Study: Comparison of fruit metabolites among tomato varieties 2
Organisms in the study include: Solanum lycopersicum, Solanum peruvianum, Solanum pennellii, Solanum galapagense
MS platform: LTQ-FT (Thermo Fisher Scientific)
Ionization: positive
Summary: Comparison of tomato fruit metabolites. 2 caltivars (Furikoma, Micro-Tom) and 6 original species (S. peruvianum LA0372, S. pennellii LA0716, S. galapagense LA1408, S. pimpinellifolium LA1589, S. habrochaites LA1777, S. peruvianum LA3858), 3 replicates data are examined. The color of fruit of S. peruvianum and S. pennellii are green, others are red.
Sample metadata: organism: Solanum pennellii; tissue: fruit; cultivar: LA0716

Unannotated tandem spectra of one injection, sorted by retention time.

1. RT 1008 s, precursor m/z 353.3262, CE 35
strong (>30%): 129.140 279.224
medium (5-30%): 335.369 336.364
weak (<5%): 203.219

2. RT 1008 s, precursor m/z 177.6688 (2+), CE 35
strong (>30%): 168.779
medium (5-30%): 151.080 203.192
weak (<5%): 152.132 160.204 204.314

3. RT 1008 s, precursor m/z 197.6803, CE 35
strong (>30%): 97.118 107.125
medium (5-30%): 71.083 79.080 96.131 109.118 114.145 119.158 125.143 135.149 139.167 140.023 156.121
weak (<5%): 91.074 99.138 124.085 136.820 140.818 142.090 151.983 165.089 178.928 181.067 188.218 189.121

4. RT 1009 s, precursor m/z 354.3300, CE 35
strong (>30%): 279.340 280.296
medium (5-30%): 112.143 129.152 208.238 209.267 336.371 337.410

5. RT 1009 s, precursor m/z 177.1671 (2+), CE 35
strong (>30%): 168.669
medium (5-30%): 151.175 203.224
weak (<5%): 160.234

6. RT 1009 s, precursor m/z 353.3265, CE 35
strong (>30%): 279.272
medium (5-30%): 112.123 129.116 207.259 335.354 336.278
weak (<5%): 225.163

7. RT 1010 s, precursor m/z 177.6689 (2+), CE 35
strong (>30%): 168.802
medium (5-30%): 151.094 203.260
weak (<5%): 152.206 160.312 204.330

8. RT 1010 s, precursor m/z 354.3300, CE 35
strong (>30%): 280.321
medium (5-30%): 112.140 129.153 130.139 207.169 208.217 209.164 279.254 336.295 337.293
weak (<5%): 297.348

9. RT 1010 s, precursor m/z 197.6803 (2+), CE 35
strong (>30%): 69.216 81.176 83.057 93.163 95.200 97.174 107.135 111.234 121.145 128.282
medium (5-30%): 67.073 71.098 72.135 79.169 86.117 96.293 100.244 105.155 109.150 110.320 114.233 116.239 125.253 135.080 142.400 156.243 163.257 180.347

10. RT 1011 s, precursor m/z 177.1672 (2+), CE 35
strong (>30%): 168.700
medium (5-30%): 151.203 203.237
weak (<5%): 160.308

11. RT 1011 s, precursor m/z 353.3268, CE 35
strong (>30%): 279.196
medium (5-30%): 335.359 336.384
weak (<5%): 191.149 225.273

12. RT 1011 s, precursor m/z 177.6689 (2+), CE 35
strong (>30%): 168.735
medium (5-30%): 151.099 203.231
weak (<5%): 160.208 204.250

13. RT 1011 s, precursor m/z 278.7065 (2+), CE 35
strong (>30%): 207.347 208.234
medium (5-30%): 260.100
weak (<5%): 84.027 122.112 130.213 135.177 149.192 164.292 166.067 178.253 180.162 209.356 219.216 222.348 236.319 237.356 249.664 250.317

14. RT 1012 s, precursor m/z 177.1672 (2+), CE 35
strong (>30%): 168.699
medium (5-30%): 151.103 203.207
weak (<5%): 160.293

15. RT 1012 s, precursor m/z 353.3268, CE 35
strong (>30%): 279.215
medium (5-30%): 207.259 208.222 335.362 336.395
weak (<5%): 225.120

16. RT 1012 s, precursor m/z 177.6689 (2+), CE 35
strong (>30%): 168.800
medium (5-30%): 151.155 203.258
weak (<5%): 152.203 160.204 204.346

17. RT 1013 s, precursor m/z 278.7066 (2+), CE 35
strong (>30%): 207.206 208.298
medium (5-30%): 236.344 250.165 260.318
weak (<5%): 84.196 112.234 121.949 130.277 149.118 165.399 177.146 178.268 180.149 195.271 209.222 219.029 221.157 222.170 235.077 251.264 261.270

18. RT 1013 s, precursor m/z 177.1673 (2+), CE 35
strong (>30%): 168.685
medium (5-30%): 151.120 203.279
weak (<5%): 160.251

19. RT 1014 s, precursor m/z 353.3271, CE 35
strong (>30%): 279.226
medium (5-30%): 191.161 207.252 335.371
weak (<5%): 203.185 225.286

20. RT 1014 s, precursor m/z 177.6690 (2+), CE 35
strong (>30%): 168.773
medium (5-30%): 151.089 203.210
weak (<5%): 152.259 160.241 204.291

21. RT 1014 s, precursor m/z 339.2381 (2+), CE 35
strong (>30%): 165.198 210.311 282.205 289.973 293.167 321.078 329.709 353.430 405.450 456.393
medium (5-30%): 123.066 139.025 145.118 160.364 205.140 209.612 265.271 279.148 291.293 294.109 295.119 304.234 324.144 423.161 473.209 474.166 494.604 544.406

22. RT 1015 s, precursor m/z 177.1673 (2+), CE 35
strong (>30%): 168.706
medium (5-30%): 151.155 203.300
weak (<5%): 160.326

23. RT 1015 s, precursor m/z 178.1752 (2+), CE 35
strong (>30%): 169.573
medium (5-30%): 203.232
weak (<5%): 135.126 146.271 151.001 152.172 161.309 204.326 210.264

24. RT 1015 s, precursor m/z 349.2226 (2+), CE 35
strong (>30%): 177.192
medium (5-30%): 160.174 168.667 183.045 203.268 279.286
weak (<5%): 112.138 123.149 129.213 151.150 165.108 208.242 249.083 291.045 309.083 331.057

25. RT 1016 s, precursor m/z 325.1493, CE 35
strong (>30%): 163.149 269.300
medium (5-30%): 181.079 268.231 308.061
weak (<5%): 97.126 212.238 279.164 283.162 289.202 306.874 316.280

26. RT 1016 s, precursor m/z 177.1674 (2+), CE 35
strong (>30%): 168.662
medium (5-30%): 151.184 203.301
weak (<5%): 160.183

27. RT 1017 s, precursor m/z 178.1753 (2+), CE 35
strong (>30%): 169.576
weak (<5%): 135.219 146.274 151.126 152.064 161.139 203.227 204.256 210.326

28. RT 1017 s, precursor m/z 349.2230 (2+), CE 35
strong (>30%): 177.199
medium (5-30%): 160.335 168.709 182.987 203.308
weak (<5%): 112.156 123.166 129.169 151.158 165.093 207.241 208.299 249.011 279.343 291.071 308.918

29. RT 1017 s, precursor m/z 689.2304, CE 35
strong (>30%): 618.323 633.483 671.313 672.342
medium (5-30%): 347.976 474.953 479.103 507.004 508.201 518.299 560.450 561.188 567.270 589.988 593.625 599.059 600.171 614.213 615.119 619.367 640.766 643.376 654.701 657.959 661.330 663.335 664.481 678.242

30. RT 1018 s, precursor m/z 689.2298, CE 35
strong (>30%): 618.319 671.297 672.365
medium (5-30%): 365.101 432.138 453.165 468.292 507.254 518.869 543.412 561.072 573.479 578.169 584.192 590.035 614.311 615.204 620.150 624.596 633.415 635.054 645.154 651.418 653.454 658.295 661.266
weak (<5%): 554.802 591.512

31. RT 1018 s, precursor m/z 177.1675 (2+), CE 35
strong (>30%): 168.666
medium (5-30%): 151.141 203.229
weak (<5%): 160.315

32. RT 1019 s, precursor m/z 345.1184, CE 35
strong (>30%): 183.105 290.977 309.099 327.034 328.216 336.313
medium (5-30%): 170.088 212.957 223.187 224.866 227.111 230.997 248.944 253.022 255.310 267.283 282.076 293.351 299.122 302.024 310.067 317.066
weak (<5%): 129.913 271.030 278.188 317.918 330.256

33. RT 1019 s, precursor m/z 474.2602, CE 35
strong (>30%): 222.112
medium (5-30%): 165.098 236.186 456.284 457.249
weak (<5%): 253.276 293.347 310.292

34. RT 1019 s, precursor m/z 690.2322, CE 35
strong (>30%): 563.327 593.227 619.273 620.347 672.199 673.232
medium (5-30%): 401.244 415.422 464.691 501.909 503.268 519.825 522.095 529.275 544.297 590.086 601.305 602.404 614.961 618.363 623.459 625.210 627.269 634.403 662.424 674.370 680.832 681.860

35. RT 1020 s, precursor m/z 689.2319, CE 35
strong (>30%): 618.225 661.364 671.324 672.310
medium (5-30%): 343.196 378.403 429.086 469.744 480.388 519.171 520.038 521.130 547.440 560.178 561.405 573.426 574.406 578.296 590.199 591.237 600.412 601.100 632.668 633.482 644.069 646.218 649.468 653.537

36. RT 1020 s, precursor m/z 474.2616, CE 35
strong (>30%): 222.141
medium (5-30%): 165.116 236.127 456.247 457.207
weak (<5%): 253.170 292.204 293.303 310.295

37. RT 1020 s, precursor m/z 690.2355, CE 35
strong (>30%): 619.290 620.388 672.258 673.470
medium (5-30%): 291.190 357.921 403.115 453.399 470.143 504.324 522.191 532.253 545.623 561.200 563.341 579.327 591.314 593.579 616.662 618.051 625.265 628.263 629.570 634.284 650.146 662.478 674.328 678.635

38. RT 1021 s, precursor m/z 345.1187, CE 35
strong (>30%): 183.009 249.157 291.174 309.242
medium (5-30%): 123.156 165.151 225.155 236.905 264.801 280.115 286.123 309.854 317.058 318.232 327.262 328.158 336.294
weak (<5%): 130.993 198.250 301.122 321.817 337.212

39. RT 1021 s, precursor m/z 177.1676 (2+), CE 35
strong (>30%): 168.693
medium (5-30%): 151.101 203.235
weak (<5%): 160.304

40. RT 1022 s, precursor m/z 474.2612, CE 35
strong (>30%): 222.087
medium (5-30%): 165.060 236.102 293.295 456.331 457.212
weak (<5%): 253.285 310.229

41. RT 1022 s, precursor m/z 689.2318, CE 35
strong (>30%): 618.392 671.316 672.312
medium (5-30%): 502.246 519.266 561.216 573.125 578.250 590.271 591.292 600.577 614.187 619.389 628.460 633.585 661.457
weak (<5%): 380.308 444.971 470.148 476.073 490.493 497.265 535.266 542.652 566.307 659.471 660.829 669.806

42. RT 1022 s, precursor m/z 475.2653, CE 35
strong (>30%): 222.150 223.239 458.203
medium (5-30%): 165.026 166.161 236.168 237.245 457.317
weak (<5%): 253.214 254.226 293.129 294.265 311.377

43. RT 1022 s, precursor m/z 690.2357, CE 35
strong (>30%): 619.277 672.255 673.358
medium (5-30%): 346.018 358.009 474.261 504.103 526.304 533.809 545.264 561.203 562.276 563.233 574.287 579.163 580.904 590.097 593.168 615.199 618.092 620.352 621.158 631.835 633.223 662.197 668.984 671.357
weak (<5%): 601.351

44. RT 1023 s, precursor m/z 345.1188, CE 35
strong (>30%): 164.995 173.116 183.022 249.057 267.050 290.106 290.875 307.132 309.270 317.117 322.730 327.038 336.144
medium (5-30%): 163.105 199.016 213.214 281.243 285.300 297.246 313.365 328.058 337.146
weak (<5%): 219.117

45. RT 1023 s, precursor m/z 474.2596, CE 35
strong (>30%): 222.159
medium (5-30%): 165.135 236.248 456.381 457.284
weak (<5%): 221.260 253.103 293.323

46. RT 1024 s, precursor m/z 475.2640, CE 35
strong (>30%): 222.146 223.155 458.219
medium (5-30%): 165.047 236.209 237.162 457.243
weak (<5%): 166.113 253.056 254.110 293.104 294.054 310.688

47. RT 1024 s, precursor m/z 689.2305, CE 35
strong (>30%): 618.387 661.326 671.287 672.287
medium (5-30%): 334.407 388.806 440.271 500.690 519.153 521.090 521.791 543.186 561.190 562.683 572.342 578.338 590.325 591.164 600.294 614.170 619.463 622.243 643.613 644.832 645.639 653.707 654.554 660.531

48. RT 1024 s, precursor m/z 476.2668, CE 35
strong (>30%): 222.159 223.152 224.152 459.321
medium (5-30%): 165.043 166.150 236.288 237.182 238.209 458.254
weak (<5%): 167.219 194.009 240.167 253.106 254.240 255.133 293.198 294.298 295.349 312.186

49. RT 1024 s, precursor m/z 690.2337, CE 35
strong (>30%): 503.867 619.333 662.521 672.258 673.389
medium (5-30%): 262.152 355.068 428.306 470.334 471.291 486.231 498.504 502.199 528.158 556.910 560.613 574.513 588.171 591.317 592.627 601.218 603.378 611.386 618.221 634.441 655.629 674.218 682.175

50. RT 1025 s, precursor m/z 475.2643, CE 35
strong (>30%): 222.128 223.152 458.292
medium (5-30%): 165.094 166.181 237.288 457.306
weak (<5%): 236.195 253.202 254.233 293.203 294.302 310.258 311.251

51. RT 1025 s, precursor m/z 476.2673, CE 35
strong (>30%): 222.160 223.156 224.115 459.275
medium (5-30%): 165.087 166.148 236.244 237.154 238.160 458.354
weak (<5%): 167.184 221.126 253.218 254.265 255.200 293.266 294.206 295.308 310.243 311.233 312.322
